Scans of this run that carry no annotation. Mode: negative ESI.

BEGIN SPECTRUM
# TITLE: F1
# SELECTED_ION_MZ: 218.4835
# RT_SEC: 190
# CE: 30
m/z        I
---------------------
55.1052    78
55.4727    74
71.3735    77
78.9671    92
83.8614    100
85.2521    75
96.6443    92
119.0218   89
124.9282   89
END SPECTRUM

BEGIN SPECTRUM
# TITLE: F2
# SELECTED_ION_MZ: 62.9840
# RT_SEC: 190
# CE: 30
m/z        I
---------------------
62.9841    100
62.9911    32
END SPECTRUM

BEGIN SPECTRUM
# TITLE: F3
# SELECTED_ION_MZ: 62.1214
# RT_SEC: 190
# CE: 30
m/z        I
---------------------
61.9870    100
END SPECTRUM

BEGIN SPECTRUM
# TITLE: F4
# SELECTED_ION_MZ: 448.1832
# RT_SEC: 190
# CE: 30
m/z        I
---------------------
61.9870    100
END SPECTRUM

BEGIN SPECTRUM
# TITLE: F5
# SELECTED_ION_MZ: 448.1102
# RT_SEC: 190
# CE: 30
m/z        I
---------------------
61.9870    100
END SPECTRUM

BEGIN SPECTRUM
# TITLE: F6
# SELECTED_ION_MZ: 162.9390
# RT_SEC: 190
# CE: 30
m/z        I
---------------------
61.9870    100
116.9197   11
END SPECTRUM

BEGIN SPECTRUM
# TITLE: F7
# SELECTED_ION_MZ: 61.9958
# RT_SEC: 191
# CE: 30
m/z        I
---------------------
61.9870    100
END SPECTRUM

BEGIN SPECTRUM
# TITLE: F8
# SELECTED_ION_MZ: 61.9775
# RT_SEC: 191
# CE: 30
m/z        I
---------------------
61.9870    100
END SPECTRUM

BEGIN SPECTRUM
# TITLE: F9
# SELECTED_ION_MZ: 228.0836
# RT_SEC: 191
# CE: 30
m/z        I
---------------------
61.9870    100
END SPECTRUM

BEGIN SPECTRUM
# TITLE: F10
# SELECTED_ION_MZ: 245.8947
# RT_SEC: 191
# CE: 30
m/z        I
---------------------
61.9870    100
199.9012   43
245.8949   48
END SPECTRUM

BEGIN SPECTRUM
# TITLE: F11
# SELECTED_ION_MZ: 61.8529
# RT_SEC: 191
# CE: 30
m/z        I
---------------------
61.9870    100
END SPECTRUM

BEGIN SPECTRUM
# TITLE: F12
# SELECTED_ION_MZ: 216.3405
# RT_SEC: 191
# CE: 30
m/z        I
---------------------
53.5351    67
57.2896    80
59.9380    68
83.2751    91
124.8904   100
131.8088   75
139.4985   75
END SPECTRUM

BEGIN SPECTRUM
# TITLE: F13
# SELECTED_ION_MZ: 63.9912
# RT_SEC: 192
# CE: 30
m/z        I
---------------------
63.9913    100
END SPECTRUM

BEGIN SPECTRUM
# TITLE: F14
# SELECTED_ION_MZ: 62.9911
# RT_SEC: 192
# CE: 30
m/z        I
---------------------
62.9841    100
62.9910    31
END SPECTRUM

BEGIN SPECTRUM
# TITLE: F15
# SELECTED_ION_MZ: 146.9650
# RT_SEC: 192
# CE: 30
m/z        I
---------------------
61.9870    100
END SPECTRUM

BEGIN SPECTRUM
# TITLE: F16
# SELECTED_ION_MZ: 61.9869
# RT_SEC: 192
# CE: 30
m/z        I
---------------------
61.9870    100
END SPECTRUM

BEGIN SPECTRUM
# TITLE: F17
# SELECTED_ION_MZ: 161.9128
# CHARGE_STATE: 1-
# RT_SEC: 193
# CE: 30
m/z        I
---------------------
61.9870    5
115.9196   100
161.9128   26
END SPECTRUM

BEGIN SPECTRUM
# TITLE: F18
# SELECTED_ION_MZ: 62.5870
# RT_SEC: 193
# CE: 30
m/z        I
---------------------
61.9869    100
62.9839    3
62.9910    1
END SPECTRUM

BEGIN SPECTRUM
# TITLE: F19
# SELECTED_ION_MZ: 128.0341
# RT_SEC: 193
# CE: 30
m/z        I
---------------------
56.0326    1
82.0285    2
88.0173    1
128.0342   100
END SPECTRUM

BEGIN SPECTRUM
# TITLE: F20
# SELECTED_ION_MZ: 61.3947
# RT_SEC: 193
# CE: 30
m/z        I
---------------------
61.3932    24
61.3974    19
61.5799    11
61.8530    100
END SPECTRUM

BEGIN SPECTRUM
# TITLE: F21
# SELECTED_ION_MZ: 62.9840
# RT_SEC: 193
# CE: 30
m/z        I
---------------------
62.9841    100
62.9910    31
END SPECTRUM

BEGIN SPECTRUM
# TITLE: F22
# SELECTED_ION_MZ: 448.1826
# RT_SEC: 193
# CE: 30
m/z        I
---------------------
61.9870    100
END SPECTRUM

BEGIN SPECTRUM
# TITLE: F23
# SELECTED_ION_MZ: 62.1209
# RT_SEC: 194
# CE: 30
m/z        I
---------------------
61.9870    100
END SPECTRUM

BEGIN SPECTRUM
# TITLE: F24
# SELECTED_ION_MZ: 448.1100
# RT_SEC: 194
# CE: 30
m/z        I
---------------------
61.9870    100
END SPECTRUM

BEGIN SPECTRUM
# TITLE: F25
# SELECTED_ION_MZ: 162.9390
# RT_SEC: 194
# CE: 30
m/z        I
---------------------
61.9870    100
116.9197   12
END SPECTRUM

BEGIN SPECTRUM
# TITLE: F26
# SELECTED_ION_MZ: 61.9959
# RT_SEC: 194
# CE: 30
m/z        I
---------------------
61.9870    100
END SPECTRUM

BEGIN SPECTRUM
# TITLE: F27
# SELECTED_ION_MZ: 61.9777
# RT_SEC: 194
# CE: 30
m/z        I
---------------------
61.9870    100
END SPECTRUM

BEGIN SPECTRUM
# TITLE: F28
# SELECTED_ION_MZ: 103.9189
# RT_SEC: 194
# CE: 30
m/z        I
---------------------
103.9191   100
END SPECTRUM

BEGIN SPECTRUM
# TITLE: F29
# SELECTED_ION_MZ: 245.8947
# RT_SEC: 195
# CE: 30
m/z        I
---------------------
61.9870    100
199.9012   43
245.8948   49
END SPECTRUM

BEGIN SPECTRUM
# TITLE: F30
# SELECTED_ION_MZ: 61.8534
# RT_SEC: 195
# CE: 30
m/z        I
---------------------
61.9870    100
END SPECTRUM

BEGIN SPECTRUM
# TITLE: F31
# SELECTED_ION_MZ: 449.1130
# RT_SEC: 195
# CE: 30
m/z        I
---------------------
61.9870    100
END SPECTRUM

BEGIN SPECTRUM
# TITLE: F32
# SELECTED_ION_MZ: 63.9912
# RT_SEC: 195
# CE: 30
m/z        I
---------------------
63.9913    100
END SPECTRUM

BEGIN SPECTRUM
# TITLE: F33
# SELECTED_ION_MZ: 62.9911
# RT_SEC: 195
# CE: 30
m/z        I
---------------------
62.9841    100
62.9909    31
END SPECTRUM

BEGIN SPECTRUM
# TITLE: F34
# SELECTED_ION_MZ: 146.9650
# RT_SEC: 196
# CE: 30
m/z        I
---------------------
61.9870    100
END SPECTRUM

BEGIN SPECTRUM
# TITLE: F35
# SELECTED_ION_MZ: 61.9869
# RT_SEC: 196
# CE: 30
m/z        I
---------------------
61.9870    100
END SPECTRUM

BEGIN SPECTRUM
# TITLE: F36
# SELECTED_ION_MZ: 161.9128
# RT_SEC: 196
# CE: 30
m/z        I
---------------------
61.9871    5
115.9196   100
161.9128   32
END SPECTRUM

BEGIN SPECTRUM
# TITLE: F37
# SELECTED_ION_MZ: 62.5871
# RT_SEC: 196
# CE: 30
m/z        I
---------------------
61.9869    100
62.9839    3
62.9910    1
END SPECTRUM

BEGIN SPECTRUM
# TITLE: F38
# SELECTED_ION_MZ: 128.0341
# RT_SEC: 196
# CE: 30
m/z        I
---------------------
80.2539    1
82.0283    1
120.6254   1
128.0342   100
END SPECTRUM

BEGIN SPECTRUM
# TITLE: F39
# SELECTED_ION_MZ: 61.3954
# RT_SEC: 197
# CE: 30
m/z        I
---------------------
61.3939    100
61.3978    25
61.8522    43
END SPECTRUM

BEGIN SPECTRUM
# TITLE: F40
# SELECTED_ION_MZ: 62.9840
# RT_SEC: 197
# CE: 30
m/z        I
---------------------
62.9841    100
62.9910    31
END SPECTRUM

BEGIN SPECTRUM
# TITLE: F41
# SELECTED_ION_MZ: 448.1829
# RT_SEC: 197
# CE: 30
m/z        I
---------------------
61.9870    100
END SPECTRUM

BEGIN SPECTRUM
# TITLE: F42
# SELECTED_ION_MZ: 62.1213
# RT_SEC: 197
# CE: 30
m/z        I
---------------------
61.9870    100
END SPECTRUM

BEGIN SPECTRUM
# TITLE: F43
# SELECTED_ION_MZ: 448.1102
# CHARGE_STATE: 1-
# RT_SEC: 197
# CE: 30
m/z        I
---------------------
61.9870    100
END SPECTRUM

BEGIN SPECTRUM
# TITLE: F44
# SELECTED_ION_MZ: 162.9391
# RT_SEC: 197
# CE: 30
m/z        I
---------------------
61.9870    100
116.9197   11
END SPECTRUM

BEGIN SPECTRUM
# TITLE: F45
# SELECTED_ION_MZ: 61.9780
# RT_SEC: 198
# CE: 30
m/z        I
---------------------
61.9870    100
END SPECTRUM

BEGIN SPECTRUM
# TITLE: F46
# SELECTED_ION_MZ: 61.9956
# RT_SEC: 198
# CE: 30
m/z        I
---------------------
61.9870    100
END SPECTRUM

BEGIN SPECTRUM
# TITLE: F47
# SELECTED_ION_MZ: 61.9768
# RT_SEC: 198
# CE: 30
m/z        I
---------------------
61.9870    100
END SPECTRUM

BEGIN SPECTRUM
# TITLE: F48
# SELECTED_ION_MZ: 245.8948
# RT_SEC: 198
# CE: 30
m/z        I
---------------------
61.9870    100
199.9013   42
245.8948   47
END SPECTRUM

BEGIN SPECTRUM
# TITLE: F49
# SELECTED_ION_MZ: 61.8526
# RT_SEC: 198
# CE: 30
m/z        I
---------------------
61.9870    100
END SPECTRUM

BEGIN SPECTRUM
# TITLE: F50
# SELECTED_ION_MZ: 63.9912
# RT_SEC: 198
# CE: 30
m/z        I
---------------------
63.9913    100
END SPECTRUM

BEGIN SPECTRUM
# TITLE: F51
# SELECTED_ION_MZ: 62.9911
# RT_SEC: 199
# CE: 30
m/z        I
---------------------
62.9841    100
62.9909    30
END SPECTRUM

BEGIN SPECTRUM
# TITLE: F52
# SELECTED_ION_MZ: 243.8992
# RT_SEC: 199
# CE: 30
m/z        I
---------------------
61.9870    100
151.9128   2
197.9060   43
243.8994   36
END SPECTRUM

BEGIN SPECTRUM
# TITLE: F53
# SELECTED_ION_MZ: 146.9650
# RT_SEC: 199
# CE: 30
m/z        I
---------------------
61.9870    100
END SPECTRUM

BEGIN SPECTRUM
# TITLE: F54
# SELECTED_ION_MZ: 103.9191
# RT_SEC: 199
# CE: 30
m/z        I
---------------------
103.8981   1
103.9191   100
END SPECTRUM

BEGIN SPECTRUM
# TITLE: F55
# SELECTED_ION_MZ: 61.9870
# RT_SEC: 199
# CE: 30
m/z        I
---------------------
61.9870    100
END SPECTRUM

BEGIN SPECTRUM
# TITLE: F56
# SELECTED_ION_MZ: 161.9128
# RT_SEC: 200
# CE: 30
m/z        I
---------------------
61.9870    5
115.9196   100
161.9128   26
END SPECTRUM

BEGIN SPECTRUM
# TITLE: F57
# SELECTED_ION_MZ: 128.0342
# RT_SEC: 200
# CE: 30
m/z        I
---------------------
70.2572    1
78.7462    1
82.0287    1
109.5373   1
128.0342   100
END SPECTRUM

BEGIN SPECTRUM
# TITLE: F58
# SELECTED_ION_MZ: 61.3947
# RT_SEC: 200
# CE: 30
m/z        I
---------------------
61.3958    59
61.5780    18
61.5900    5
61.8529    100
END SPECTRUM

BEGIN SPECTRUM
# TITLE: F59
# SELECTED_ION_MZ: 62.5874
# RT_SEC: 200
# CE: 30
m/z        I
---------------------
61.9869    100
62.9839    2
62.9910    1
END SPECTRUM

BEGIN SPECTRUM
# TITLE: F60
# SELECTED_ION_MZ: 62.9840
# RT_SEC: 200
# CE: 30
m/z        I
---------------------
62.9841    100
62.9910    31
END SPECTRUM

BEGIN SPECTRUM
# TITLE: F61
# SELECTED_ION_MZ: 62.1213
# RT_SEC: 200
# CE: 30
m/z        I
---------------------
61.9870    100
END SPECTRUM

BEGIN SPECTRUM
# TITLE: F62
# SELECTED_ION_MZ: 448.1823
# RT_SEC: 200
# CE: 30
m/z        I
---------------------
61.9870    100
END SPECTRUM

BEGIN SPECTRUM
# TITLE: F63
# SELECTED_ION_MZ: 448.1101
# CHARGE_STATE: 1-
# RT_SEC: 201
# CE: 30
m/z        I
---------------------
61.9870    100
END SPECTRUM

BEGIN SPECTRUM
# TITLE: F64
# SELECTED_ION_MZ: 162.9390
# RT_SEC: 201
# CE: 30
m/z        I
---------------------
61.9870    100
116.9197   11
END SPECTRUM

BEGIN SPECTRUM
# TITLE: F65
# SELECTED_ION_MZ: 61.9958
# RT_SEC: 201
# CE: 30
m/z        I
---------------------
61.9870    100
END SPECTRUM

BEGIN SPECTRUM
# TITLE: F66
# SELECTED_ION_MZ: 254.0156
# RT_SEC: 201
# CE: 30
m/z        I
---------------------
61.9870    100
115.9199   4
161.9128   10
END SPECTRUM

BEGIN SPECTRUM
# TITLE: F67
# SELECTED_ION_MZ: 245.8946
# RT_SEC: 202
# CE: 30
m/z        I
---------------------
61.9870    100
199.9013   40
245.8948   34
END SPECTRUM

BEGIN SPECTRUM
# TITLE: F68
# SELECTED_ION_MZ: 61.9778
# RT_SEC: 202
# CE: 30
m/z        I
---------------------
61.9870    100
END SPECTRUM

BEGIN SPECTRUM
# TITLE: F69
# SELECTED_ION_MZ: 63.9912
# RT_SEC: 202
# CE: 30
m/z        I
---------------------
63.9913    100
END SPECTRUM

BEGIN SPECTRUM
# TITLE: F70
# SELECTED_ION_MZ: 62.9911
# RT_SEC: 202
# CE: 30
m/z        I
---------------------
62.9841    100
62.9910    31
END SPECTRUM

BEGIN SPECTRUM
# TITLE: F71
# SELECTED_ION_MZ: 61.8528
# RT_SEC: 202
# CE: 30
m/z        I
---------------------
61.9870    100
END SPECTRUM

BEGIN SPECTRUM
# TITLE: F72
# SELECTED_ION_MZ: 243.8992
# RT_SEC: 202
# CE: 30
m/z        I
---------------------
61.9870    100
151.9127   3
197.9060   41
243.8994   38
END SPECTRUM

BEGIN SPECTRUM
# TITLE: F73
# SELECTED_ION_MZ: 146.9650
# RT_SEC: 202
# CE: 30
m/z        I
---------------------
61.9870    100
END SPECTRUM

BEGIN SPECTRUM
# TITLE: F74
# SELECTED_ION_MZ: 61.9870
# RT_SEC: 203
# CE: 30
m/z        I
---------------------
61.9870    100
END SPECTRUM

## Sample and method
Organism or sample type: Arabidopsis thaliana
Mass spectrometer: Thermo Q Exactive HF hybrid Orbitrap
Method: HILIC amide, negative mode
Material: plant tissue
Dataset: Arabidopsis Nit1 knockout metabolomics
Repository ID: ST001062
